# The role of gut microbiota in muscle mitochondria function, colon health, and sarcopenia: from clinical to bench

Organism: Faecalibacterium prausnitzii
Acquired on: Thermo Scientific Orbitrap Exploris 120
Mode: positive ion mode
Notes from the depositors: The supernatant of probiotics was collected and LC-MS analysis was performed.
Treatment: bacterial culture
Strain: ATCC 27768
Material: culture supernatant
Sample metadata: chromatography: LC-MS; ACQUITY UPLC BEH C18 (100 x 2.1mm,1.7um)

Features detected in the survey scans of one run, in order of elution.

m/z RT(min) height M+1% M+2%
568.3 1.98 2.3e5 - -
261.1 1.99 2.9e6 15 -
342.2 1.99 2.8e6 - -
253.2 1.99 1.8e6 - -
582.3 1.99 1.1e6 - -
461.3 1.99 8.1e5 - -
616.4 1.99 3.9e5 - -
584.3 1.99 3.2e5 - -
82.1 1.99 2.8e5 - -
374.2 2.00 3.2e6 - -
365.2 2.00 2.8e6 - -
830.5 2.00 1.0e6 44 -
259.2 2.00 9.0e5 - -
394.2 2.00 8.0e5 - -
685.4 2.00 6.2e5 46 -
396.2 2.00 5.7e5 - -
749.4 2.00 3.5e5 - -
501.3 2.00 2.7e5 - -
808.4 2.00 2.6e5 - -
635.3 2.01 1.2e6 42 -
172.0 2.01 6.5e5 - -
293.1 2.01 5.0e5 - -
183.1 2.02 2.7e6 - -
600.3 2.02 2.7e6 34 -
592.3 2.02 1.6e6 - -
455.3 2.02 1.5e6 - -
362.2 2.02 1.3e6 20 -
211.1 2.02 1.3e6 - -
384.2 2.02 1.0e6 - -
422.3 2.02 6.4e5 - -
566.4 2.02 4.8e5 - -
340.2 2.02 4.1e5 - -
623.3 2.02 3.9e5 - -
277.1 2.02 3.5e5 - -
339.1 2.02 3.1e5 - -
547.3 2.02 2.9e5 - -
610.3 2.02 2.8e5 - -
716.9 2.02 2.6e5 - -
188.1 2.04 3.4e6 10 -
588.4 2.04 3.0e6 32 -
216.1 2.04 2.8e6 - -
199.1 2.04 1.5e6 - -
72.1 2.04 1.1e6 - -
638.3 2.04 1.1e6 25 -
358.2 2.04 1.0e6 - -
282.1 2.04 7.9e5 - -
142.1 2.04 7.3e5 - -
734.4 2.04 3.8e5 - -
477.3 2.04 3.5e5 - -
645.4 2.04 3.2e5 - -
193.1 2.04 2.9e5 - -
770.5 2.04 2.5e5 - -
717.4 2.04 2.4e5 - -
408.2 2.05 3.0e6 - -
675.4 2.05 2.7e6 38 -
415.3 2.05 1.2e6 - -
465.2 2.05 1.0e6 25 -
703.4 2.05 9.2e5 42 -
562.4 2.05 8.5e5 36 -
802.5 2.05 7.4e5 40 -
150.1 2.05 7.1e5 - -
459.3 2.05 5.6e5 23 -
526.3 2.05 5.2e5 - -
876.5 2.05 4.0e5 - -
260.1 2.05 3.8e5 - -
875.5 2.05 3.8e5 - -
437.3 2.05 2.7e5 - -
604.3 2.06 3.2e6 33 16
230.1 2.06 8.2e5 - -
265.1 2.06 7.2e5 - -
101.1 2.06 6.7e5 - -
624.3 2.06 6.1e5 32 -
532.3 2.06 5.9e5 - -
515.3 2.06 5.2e5 28 -
739.4 2.06 4.1e5 - -
804.5 2.06 3.4e5 - -
761.4 2.06 3.0e5 78 -
578.3 2.06 2.3e5 - -
378.2 2.07 1.9e6 - -
185.1 2.07 1.4e6 - -
275.2 2.07 9.9e5 - -
127.1 2.07 6.0e5 - -
711.4 2.07 4.1e5 39 -
447.2 2.07 3.9e5 - -
733.4 2.07 3.9e5 - -
776.4 2.07 3.1e5 - -
220.1 2.08 1.1e6 - -
285.2 2.08 6.9e5 - -
221.1 2.08 6.4e5 - -
683.4 2.08 5.9e5 38 -
754.5 2.08 5.7e5 44 -
705.4 2.08 5.1e5 27 -
266.2 2.08 4.8e5 - -
258.1 2.08 3.3e5 - -
618.3 2.08 3.1e5 - -
176.1 2.08 2.6e5 - -
576.3 2.08 2.3e5 - -
108.1 2.08 2.2e5 - -
370.2 2.09 3.3e6 15 -
350.2 2.09 3.2e6 16 21
137.1 2.09 3.2e6 - -
401.3 2.09 2.7e6 19 6
149.1 2.09 2.1e6 - -
116.1 2.09 1.8e6 - -
392.2 2.09 1.7e6 17 -
655.4 2.09 1.2e6 36 -
257.1 2.09 8.0e5 - -
325.2 2.09 6.9e5 - -
423.3 2.09 6.8e5 - -
525.3 2.09 5.5e5 - -
388.2 2.09 5.2e5 - -
677.4 2.09 4.1e5 - -
650.4 2.09 3.9e5 - -
697.4 2.09 3.8e5 - -
738.4 2.09 3.4e5 - -
157.1 2.09 2.9e5 - -
735.4 2.09 2.9e5 - -
665.4 2.09 2.9e5 - -
467.3 2.09 2.6e5 - -
725.4 2.09 2.5e5 - -
247.1 2.10 3.2e6 13 -
227.1 2.10 2.8e6 - -
153.0 2.10 1.9e6 - -
445.3 2.10 1.3e6 43 -
273.1 2.10 1.0e6 - -
175.0 2.10 9.6e5 - -
396.2 2.10 8.9e5 - -
479.1 2.10 8.1e5 - -
327.1 2.10 7.8e5 - -
353.2 2.10 7.0e5 - -
555.3 2.10 6.8e5 - -
519.3 2.10 6.2e5 - -
234.1 2.10 5.9e5 - -
487.3 2.10 4.8e5 35 -
321.2 2.10 4.1e5 - -
322.2 2.10 3.8e5 - -
626.3 2.10 3.7e5 - -
701.4 2.10 3.6e5 - -
457.3 2.10 3.6e5 - -
664.4 2.10 3.2e5 - -
820.4 2.10 2.6e5 - -
458.3 2.11 1.1e6 - -
533.3 2.11 1.0e6 29 -
429.2 2.11 9.3e5 - -
300.2 2.11 9.1e5 - -
528.4 2.11 8.3e5 - -
228.1 2.11 8.0e5 - -
500.3 2.11 6.7e5 - -
389.2 2.11 4.9e5 - -
289.1 2.11 4.5e5 - -
385.2 2.11 4.0e5 - -
151.1 2.11 3.2e5 - -
456.3 2.11 2.9e5 - -
416.3 2.11 2.8e5 - -
612.3 2.11 2.7e5 - -
286.1 2.11 2.7e5 - -
368.2 2.12 3.1e6 - -
181.1 2.12 1.3e6 - -
156.1 2.12 1.3e6 - -
470.3 2.12 5.1e5 - -
624.3 2.12 5.0e5 - -
668.3 2.12 4.4e5 - -
504.3 2.12 3.8e5 - -
293.1 2.12 3.6e5 - -
441.2 2.13 2.7e6 - -
324.2 2.13 1.3e6 - -
498.3 2.13 9.7e5 28 -
233.1 2.13 8.4e5 - -
317.1 2.13 6.8e5 - -
589.3 2.13 6.5e5 - -
670.3 2.13 5.5e5 - -
685.4 2.13 4.8e5 57 -
603.4 2.13 3.7e5 - -
687.4 2.13 3.5e5 30 -
340.2 2.13 3.3e5 - -
547.3 2.13 2.4e5 - -
597.3 2.15 6.8e5 - -
720.4 2.15 5.7e5 60 28
713.4 2.15 5.0e5 31 -
726.4 2.15 4.9e5 - -
647.4 2.15 3.3e5 - -
611.4 2.15 2.3e5 - -
553.3 2.16 2.1e6 - -
674.3 2.16 1.1e6 - -
243.1 2.16 9.6e5 - -
526.4 2.16 9.2e5 - -
70.7 2.16 8.2e5 - -
206.1 2.16 7.8e5 - -
590.4 2.16 6.4e5 - -
615.3 2.16 6.0e5 37 -
734.5 2.16 5.0e5 - -
543.3 2.16 4.5e5 - -
812.5 2.16 3.4e5 - -
755.4 2.16 3.2e5 - -
764.5 2.16 3.1e5 - -
70.8 2.16 2.7e5 - -
626.3 2.16 2.7e5 - -
945.5 2.16 2.3e5 - -
313.1 2.17 2.4e6 - -
274.2 2.17 5.9e5 - -
865.5 2.17 3.4e5 - -
1084.6 2.17 2.7e5 - -
322.2 2.18 2.2e6 - -
527.3 2.18 1.6e6 - -
899.6 2.18 7.6e5 45 -
885.5 2.18 5.9e5 50 -
265.2 2.18 5.8e5 - -
984.6 2.18 4.7e5 - -
933.5 2.18 4.4e5 - -
1115.6 2.18 4.3e5 - -
768.5 2.18 3.9e5 - -
1063.6 2.18 3.1e5 - -
709.9 2.18 2.8e5 - -
657.4 2.19 2.6e6 - -
596.3 2.19 1.6e6 46 -
435.2 2.19 1.1e6 - -
165.1 2.19 9.8e5 - -
334.2 2.19 8.1e5 - -
259.2 2.19 7.8e5 - -
629.4 2.19 5.7e5 - -
679.4 2.19 4.9e5 - -
461.2 2.19 4.2e5 - -
173.1 2.19 4.2e5 - -
675.4 2.19 3.7e5 - -
389.2 2.19 3.2e5 - -
224.1 2.19 2.9e5 - -
290.1 2.19 2.4e5 - -
413.2 2.20 3.0e6 19 -
550.3 2.20 2.3e6 - -
440.2 2.20 1.8e6 - -
387.3 2.20 1.8e6 - -
627.4 2.20 1.5e6 - -
314.1 2.20 9.0e5 - -
167.1 2.20 9.0e5 - -
405.2 2.20 7.1e5 - -
608.3 2.20 6.1e5 - -
618.3 2.20 5.6e5 - -
171.1 2.20 5.6e5 - -
490.3 2.20 3.4e5 - -
793.5 2.20 2.5e5 - -
275.1 2.21 3.0e6 - -
532.3 2.21 2.6e6 30 -
572.3 2.21 1.5e6 27 -
364.2 2.21 1.4e6 - -
623.3 2.21 1.1e6 - -
609.4 2.21 7.5e5 24 -
705.4 2.21 6.7e5 32 -
509.3 2.21 6.7e5 - -
683.4 2.21 6.0e5 - -
380.2 2.21 5.4e5 - -
536.3 2.21 5.3e5 - -
746.4 2.21 3.8e5 - -
921.5 2.21 3.7e5 - -
154.1 2.21 3.4e5 - -
731.5 2.21 3.1e5 - -
611.4 2.21 3.1e5 - -
591.4 2.21 3.1e5 - -
857.5 2.21 3.0e5 65 -
631.3 2.21 2.7e5 - -
717.4 2.21 2.4e5 - -
199.1 2.22 1.5e6 - -
574.3 2.22 1.3e6 - -
1036.5 2.22 5.5e5 49 -
103.1 2.22 3.8e5 - -
820.5 2.22 3.3e5 - -
774.5 2.22 3.1e5 - -
538.2 2.22 2.9e5 - -
790.4 2.22 2.3e5 - -
732.0 2.22 2.3e5 - -
230.1 2.23 2.7e6 - -
279.2 2.23 1.4e6 - -
252.1 2.23 1.4e6 - -
673.4 2.23 1.1e6 43 -
643.4 2.23 1.0e6 48 -
263.1 2.23 9.5e5 - -
529.2 2.23 9.2e5 - -
859.5 2.23 7.4e5 - -
578.3 2.23 6.1e5 - -
598.3 2.23 5.9e5 - -
712.5 2.23 5.3e5 33 -
641.4 2.23 5.2e5 - -
375.2 2.23 4.8e5 - -
754.0 2.23 4.5e5 - -
728.4 2.23 4.2e5 - -
772.5 2.23 3.9e5 50 -
689.4 2.23 3.7e5 - -
939.5 2.23 2.9e5 - -
185.1 2.25 1.4e6 - -
453.3 2.25 1.4e6 27 -
378.2 2.25 1.1e6 19 -
469.3 2.25 8.6e5 - -
691.4 2.25 6.8e5 56 -
169.1 2.25 6.3e5 - -
837.5 2.25 3.6e5 - -
786.4 2.25 3.2e5 - -
513.3 2.26 2.3e6 32 -
312.2 2.26 1.7e6 - -
738.5 2.26 1.5e6 41 18
245.2 2.26 1.5e6 - -
752.5 2.26 1.5e6 36 -
431.3 2.26 1.3e6 - -
843.5 2.26 7.5e5 41 -
821.5 2.26 5.9e5 59 -
775.5 2.26 5.9e5 33 -
776.0 2.26 5.6e5 - -
754.5 2.26 5.6e5 - -
503.3 2.26 4.7e5 - -
720.4 2.26 4.7e5 - -
426.2 2.26 4.5e5 - -
764.5 2.26 4.4e5 - -
901.5 2.26 3.9e5 - -
625.4 2.26 3.6e5 - -
286.2 2.26 3.5e5 - -
818.5 2.26 3.3e5 - -
780.4 2.26 2.7e5 - -
701.4 2.26 2.6e5 57 -
602.3 2.26 2.6e5 - -
229.2 2.27 2.3e6 - -
406.2 2.27 1.9e6 - -
1002.6 2.27 1.8e6 62 23
698.4 2.27 1.3e6 41 -
742.5 2.27 9.8e5 35 -
1024.5 2.27 7.4e5 76 -
615.4 2.27 5.4e5 - -
575.3 2.27 4.3e5 - -
151.1 2.27 3.7e5 - -
714.4 2.27 3.5e5 - -
797.5 2.27 3.3e5 67 -
140.1 2.27 3.2e5 - -
778.5 2.27 3.1e5 - -
241.2 2.28 1.7e6 - -
354.2 2.28 1.6e6 - -
484.3 2.28 1.4e6 - -
276.1 2.28 1.3e6 - -
619.4 2.28 1.3e6 31 -
663.4 2.28 7.1e5 - -
370.2 2.28 6.9e5 - -
209.1 2.28 6.3e5 20 -
520.3 2.28 5.6e5 - -
804.5 2.28 5.3e5 58 20
571.3 2.28 2.8e5 - -
441.3 2.29 3.4e6 17 -
432.2 2.29 3.3e6 - -
407.2 2.29 2.5e6 - -
174.0 2.29 2.4e6 - -
447.3 2.29 2.2e6 21 -
300.1 2.29 2.1e6 13 -
483.3 2.29 1.6e6 - -
507.2 2.29 1.6e6 19 -
769.4 2.29 1.6e6 53 14
166.1 2.29 1.3e6 - -
265.2 2.29 1.3e6 - -
226.1 2.29 1.0e6 - -
459.3 2.29 9.7e5 28 -
197.1 2.29 8.5e5 - -
325.1 2.29 7.5e5 - -
523.3 2.29 6.6e5 - -
651.4 2.29 6.4e5 40 -
190.0 2.29 5.7e5 - -
271.1 2.29 5.7e5 - -
612.4 2.29 5.1e5 - -
584.4 2.29 4.8e5 37 -
819.5 2.29 4.3e5 - -
451.2 2.29 4.1e5 - -
570.3 2.29 4.1e5 - -
642.3 2.29 4.0e5 - -
798.0 2.29 3.9e5 - -
715.4 2.29 3.7e5 - -
730.4 2.29 3.4e5 - -
356.2 2.29 3.3e5 - -
820.0 2.29 3.2e5 - -
568.3 2.29 2.7e5 - -
707.4 2.29 2.5e5 - -
953.5 2.29 2.3e5 - -
759.5 2.29 2.3e5 - -
303.1 2.30 3.2e6 - -
306.1 2.30 2.0e6 - -
467.2 2.30 1.1e6 26 -
255.2 2.30 7.5e5 - -
785.3 2.30 5.0e5 - -
344.2 2.30 4.1e5 - -
232.2 2.30 3.0e5 - -
83.0 2.30 2.8e5 - -
572.3 2.31 2.2e6 32 -
418.2 2.31 8.3e5 - -
594.3 2.31 6.2e5 36 -
1020.5 2.31 3.1e5 54 -
537.7 2.31 2.7e5 - -
510.3 2.32 3.3e6 25 -
457.3 2.32 1.6e6 - -
291.2 2.32 1.5e6 - -
362.2 2.32 1.4e6 - -
181.1 2.32 8.6e5 - -
176.1 2.32 5.9e5 - -
598.4 2.32 3.6e5 - -
758.4 2.32 3.5e5 - -
164.1 2.32 2.8e5 - -
867.5 2.32 2.8e5 - -
348.2 2.33 1.5e6 - -
397.2 2.33 9.6e5 - -
